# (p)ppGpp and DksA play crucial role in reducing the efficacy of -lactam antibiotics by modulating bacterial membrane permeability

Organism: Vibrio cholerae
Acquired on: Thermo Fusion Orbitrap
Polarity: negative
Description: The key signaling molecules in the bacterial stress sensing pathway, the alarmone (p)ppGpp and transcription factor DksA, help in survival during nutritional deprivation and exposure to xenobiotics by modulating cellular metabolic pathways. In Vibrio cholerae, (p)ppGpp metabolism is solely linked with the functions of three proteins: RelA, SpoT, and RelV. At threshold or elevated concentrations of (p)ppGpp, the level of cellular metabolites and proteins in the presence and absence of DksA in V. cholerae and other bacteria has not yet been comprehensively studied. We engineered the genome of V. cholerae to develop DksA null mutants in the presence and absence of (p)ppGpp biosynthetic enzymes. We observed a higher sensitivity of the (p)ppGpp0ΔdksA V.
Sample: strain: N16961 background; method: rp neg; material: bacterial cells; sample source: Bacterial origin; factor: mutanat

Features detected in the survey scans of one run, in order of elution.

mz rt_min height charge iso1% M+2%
285.9087 0.46 5.0e4 - - -
303.9138 0.46 4.0e4 - - -
116.9284 0.49 6.7e5 - - -
225.8974 0.49 7.9e4 - - -
117.9285 0.49 7.4e4 - - -
252.9164 0.49 4.4e4 - - -
233.9308 0.49 3.7e4 - - -
197.9024 0.49 3.7e4 - - -
158.9784 0.52 1.2e6 1 12 13
174.9560 0.52 8.6e5 1 3 -
130.9835 0.52 1.9e5 - - -
175.9686 0.52 1.3e5 - - -
191.9462 0.52 9.8e4 - - -
115.9205 0.52 9.3e4 - - -
275.9062 0.52 9.2e4 - - -
304.9091 0.52 5.2e4 - - -
146.9612 0.52 5.0e4 - - -
164.9272 0.52 4.7e4 - - -
100.9334 0.52 4.2e4 - - -
173.9261 0.52 4.0e4 - - -
144.9233 0.52 4.0e4 - - -
365.8835 0.52 3.8e4 - - -
226.9661 0.55 4.5e5 - - -
338.9890 0.55 4.5e5 - - -
129.9757 0.55 3.1e5 - - -
242.9437 0.55 2.4e5 - - -
371.9011 0.55 9.8e4 - - -
228.9638 0.55 6.8e4 - - -
326.9035 0.55 5.7e4 - - -
328.9040 0.55 3.9e4 - - -
184.9160 0.55 3.9e4 - - -
112.9855 0.58 8.7e6 1 2 -
248.9608 0.58 5.2e6 - - -
180.9731 0.58 1.6e6 - - -
128.9594 0.58 6.3e4 - - -
102.9566 0.61 4.2e6 - - -
104.9536 0.61 1.4e6 - - -
164.9570 0.61 1.9e5 - - -
118.9306 0.61 4.8e4 - - -
92.9279 0.64 8.3e6 - - -
94.9249 0.64 5.4e6 - - -
268.8011 0.64 2.6e6 - - -
270.7981 0.64 1.6e6 - - -
266.8041 0.64 1.6e6 - - -
210.8423 0.64 1.2e6 - - -
208.8453 0.64 9.4e5 - - -
96.9219 0.64 8.7e5 - - -
212.8394 0.64 5.7e5 - - -
234.8689 0.64 9.1e4 - - -
152.8836 0.67 1.5e6 - - -
150.8865 0.67 1.5e6 - - -
154.9281 0.67 5.7e5 - - -
154.8806 0.67 5.0e5 - - -
108.9018 0.67 3.7e5 - - -
212.8869 0.67 2.9e5 - - -
110.8988 0.67 2.3e5 - - -
156.9252 0.67 1.9e5 - - -
214.8840 0.67 1.9e5 - - -
272.8426 0.67 1.7e5 - - -
270.8456 0.67 1.7e5 - - -
136.9175 0.67 4.6e4 - - -
80.9747 0.70 3.0e6 1 1 44
204.0045 0.70 2.1e6 - - -
96.9694 0.70 1.1e6 - - -
259.0226 0.70 7.3e5 1 7 -
206.0016 0.70 6.8e5 1 5 -
266.0049 0.70 6.5e5 - - -
225.9865 0.70 5.7e5 - - -
132.9462 0.70 5.2e5 - - -
171.0064 0.70 4.1e5 - - -
162.8390 0.70 2.8e5 1 3 32
160.8420 0.70 2.8e5 - - -
174.8396 0.70 1.6e5 - - -
172.8425 0.70 1.6e5 - - -
134.9432 0.70 1.5e5 - - -
155.8655 0.70 1.3e5 - - -
196.8115 0.70 1.2e5 - - -
316.9812 0.70 8.8e4 - - -
216.9286 0.70 6.9e4 - - -
176.8366 0.70 5.4e4 - - -
132.0301 0.70 3.6e4 - - -
146.0458 0.73 1.4e7 1 6 -
197.8081 0.73 6.8e6 - - -
195.8112 0.73 5.3e6 - - -
199.8050 0.73 3.4e6 1 2 22
128.0352 0.73 1.1e6 - - -
102.0559 0.73 4.8e5 - - -
215.0329 0.73 4.3e5 - - -
193.8157 0.73 3.1e5 - - -
237.0618 0.73 2.1e5 - - -
245.0434 0.73 2.1e5 - - -
198.8084 0.73 1.5e5 - - -
229.0120 0.73 1.5e5 - - -
194.9467 0.73 1.4e5 - - -
217.0299 0.73 1.3e5 - - -
300.0492 0.73 1.3e5 - - -
78.9589 0.73 1.1e5 - - -
270.9110 0.73 9.9e4 - - -
168.9907 0.73 6.6e4 - - -
203.7991 0.73 6.4e4 - - -
